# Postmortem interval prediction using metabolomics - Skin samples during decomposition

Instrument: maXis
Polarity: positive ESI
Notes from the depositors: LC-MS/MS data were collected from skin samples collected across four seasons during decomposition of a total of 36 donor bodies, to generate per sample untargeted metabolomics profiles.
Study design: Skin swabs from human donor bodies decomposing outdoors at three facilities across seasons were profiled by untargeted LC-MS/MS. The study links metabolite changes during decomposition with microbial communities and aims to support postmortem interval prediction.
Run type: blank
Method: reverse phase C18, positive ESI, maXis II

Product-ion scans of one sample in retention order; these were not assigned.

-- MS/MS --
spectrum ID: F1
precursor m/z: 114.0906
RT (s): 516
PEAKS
95.6933 = 5; 114.0923 = 100

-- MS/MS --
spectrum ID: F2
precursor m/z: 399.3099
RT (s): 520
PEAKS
121.1032 = 13; 161.1301 = 11; 163.0693 = 8; 177.1685 = 9; 214.1693 = 11; 237.1443 = 10; 245.2235 = 7; 313.9424 = 10;
336.3246 = 16; 337.0932 = 12; 397.2630 = 13; 397.3479 = 8; 397.3809 = 7; 399.3146 = 100

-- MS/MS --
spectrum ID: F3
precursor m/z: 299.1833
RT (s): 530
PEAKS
112.9592 = 7; 123.1096 = 19; 155.0781 = 7; 197.1534 = 31; 253.1613 = 16; 253.1893 = 18; 295.9008 = 20; 299.1808 = 100

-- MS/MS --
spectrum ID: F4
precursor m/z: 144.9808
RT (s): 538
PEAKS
103.9558 = 11; 117.9192 = 5; 121.9611 = 70; 131.9684 = 17; 144.9782 = 100

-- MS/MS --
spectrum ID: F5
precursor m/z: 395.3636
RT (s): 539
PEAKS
109.1058 = 22; 145.1118 = 16; 159.1140 = 19; 171.1151 = 16; 173.1048 = 20; 173.1256 = 17; 203.1852 = 20; 268.2068 = 17;
337.0742 = 27; 337.1077 = 63; 338.0037 = 16; 338.0772 = 33; 393.2674 = 25; 395.3638 = 100

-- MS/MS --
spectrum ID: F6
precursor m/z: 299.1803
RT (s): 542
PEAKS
116.4966 = 5; 299.1774 = 100

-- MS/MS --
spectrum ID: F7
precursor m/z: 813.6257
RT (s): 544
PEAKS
101.1015 = 51; 175.1308 = 69; 275.1636 = 57; 283.2718 = 100; 285.2329 = 56; 291.1962 = 52; 337.0756 = 72; 365.1287 = 98;
366.1385 = 60; 459.0981 = 70; 810.6381 = 56; 811.5142 = 74; 811.6216 = 60; 811.6606 = 58

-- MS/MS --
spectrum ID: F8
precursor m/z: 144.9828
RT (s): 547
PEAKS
103.9593 = 36; 109.9203 = 7; 121.9644 = 100; 131.9529 = 21

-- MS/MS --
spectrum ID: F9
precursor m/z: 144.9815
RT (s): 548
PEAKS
105.9407 = 3; 121.9680 = 83; 122.9572 = 14; 123.8838 = 11; 144.9839 = 100

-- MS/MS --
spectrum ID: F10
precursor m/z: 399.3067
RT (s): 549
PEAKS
76.9820 = 16; 163.0730 = 100; 175.1480 = 54; 184.8977 = 48; 319.1070 = 39; 337.1138 = 39; 339.1151 = 31; 349.1425 = 30;
397.3012 = 58; 397.3835 = 65

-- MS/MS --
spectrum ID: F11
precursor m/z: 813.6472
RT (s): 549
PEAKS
101.0866 = 3; 135.1058 = 3; 158.1276 = 3; 182.1759 = 4; 291.2077 = 5; 307.1479 = 3; 315.0639 = 4; 337.1077 = 5;
361.3234 = 3; 471.3506 = 3; 795.5212 = 3; 809.6440 = 3; 810.6710 = 4; 813.6450 = 100

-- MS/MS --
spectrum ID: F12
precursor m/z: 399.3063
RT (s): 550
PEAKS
121.1079 = 12; 135.1176 = 11; 161.1279 = 12; 163.1479 = 15; 175.1432 = 13; 183.0965 = 16; 280.2075 = 4; 337.1038 = 9;
380.2516 = 18; 397.2744 = 19; 397.3568 = 8; 397.3905 = 19; 399.3097 = 100

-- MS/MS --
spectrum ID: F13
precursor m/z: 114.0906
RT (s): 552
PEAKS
114.0559 = 12; 114.0938 = 100; 114.4958 = 7

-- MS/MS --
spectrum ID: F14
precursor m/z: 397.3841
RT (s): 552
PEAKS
95.0925 = 60; 111.1173 = 41; 149.1275 = 31; 159.1262 = 32; 179.1760 = 35; 191.1703 = 29; 193.1953 = 39; 220.1320 = 43;
275.2814 = 30; 337.1061 = 78; 359.2217 = 43; 379.3239 = 27; 395.3648 = 73; 397.3810 = 100

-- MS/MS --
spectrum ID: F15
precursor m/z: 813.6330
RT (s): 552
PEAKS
157.1221 = 3; 175.1085 = 3; 197.0668 = 4; 215.1048 = 3; 237.1131 = 3; 284.1913 = 3; 295.0945 = 3; 337.0909 = 4;
342.2026 = 3; 372.1754 = 3; 799.6276 = 3; 810.6959 = 5; 811.5725 = 5; 813.6414 = 100

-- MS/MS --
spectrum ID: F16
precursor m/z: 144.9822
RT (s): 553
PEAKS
107.5086 = 7; 109.2866 = 7; 121.9689 = 100; 144.9791 = 64

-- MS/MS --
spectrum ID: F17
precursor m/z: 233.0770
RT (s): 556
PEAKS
190.8995 = 19; 233.0805 = 100

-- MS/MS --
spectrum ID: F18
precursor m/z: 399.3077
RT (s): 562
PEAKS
95.0797 = 14; 105.0711 = 5; 190.8659 = 10; 213.0140 = 10; 234.0814 = 12; 242.2027 = 12; 331.1702 = 29; 349.3392 = 5;
380.2647 = 13; 394.8757 = 16; 395.8398 = 10; 397.2970 = 9; 397.3701 = 10; 399.3043 = 100

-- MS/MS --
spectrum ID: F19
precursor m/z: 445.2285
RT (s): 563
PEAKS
149.0648 = 42; 155.0486 = 15; 233.0785 = 33; 267.2064 = 35; 271.0853 = 20; 277.0593 = 34; 315.1102 = 34; 324.7875 = 14;
399.2577 = 35; 409.2986 = 33; 428.4135 = 32; 443.3397 = 100

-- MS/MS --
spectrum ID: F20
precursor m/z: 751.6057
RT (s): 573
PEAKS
117.0863 = 5; 217.0948 = 4; 221.1597 = 4; 283.2629 = 4; 284.2686 = 6; 310.2487 = 6; 327.1278 = 7; 336.1908 = 4;
707.9589 = 4; 735.6249 = 4; 748.5494 = 4; 748.6656 = 9; 749.6011 = 8; 751.6052 = 100

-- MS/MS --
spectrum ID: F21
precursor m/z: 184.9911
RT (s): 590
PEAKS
116.9703 = 27; 118.9453 = 19; 132.9655 = 19; 140.9901 = 7; 161.9694 = 100; 163.9684 = 14; 169.0894 = 23; 178.8592 = 8;
179.9714 = 39; 182.2241 = 5

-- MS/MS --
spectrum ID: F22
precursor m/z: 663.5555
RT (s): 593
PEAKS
184.0467 = 7; 191.1781 = 6; 217.1989 = 6; 284.2564 = 6; 321.1850 = 5; 335.1652 = 8; 337.1094 = 6; 338.0878 = 6;
365.0056 = 6; 365.1322 = 5; 367.0909 = 6; 405.3628 = 7; 457.1935 = 6; 663.5490 = 100

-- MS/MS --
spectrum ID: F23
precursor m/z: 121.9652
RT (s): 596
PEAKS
121.9662 = 100; 122.0984 = 10; 122.3989 = 4

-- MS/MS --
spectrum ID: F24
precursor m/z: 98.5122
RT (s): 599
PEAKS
78.0003 = 30; 87.9980 = 92; 90.9454 = 59; 96.0059 = 100

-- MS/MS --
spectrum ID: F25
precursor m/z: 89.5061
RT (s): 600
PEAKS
77.9959 = 17; 86.9727 = 5; 87.0051 = 100; 87.9891 = 5
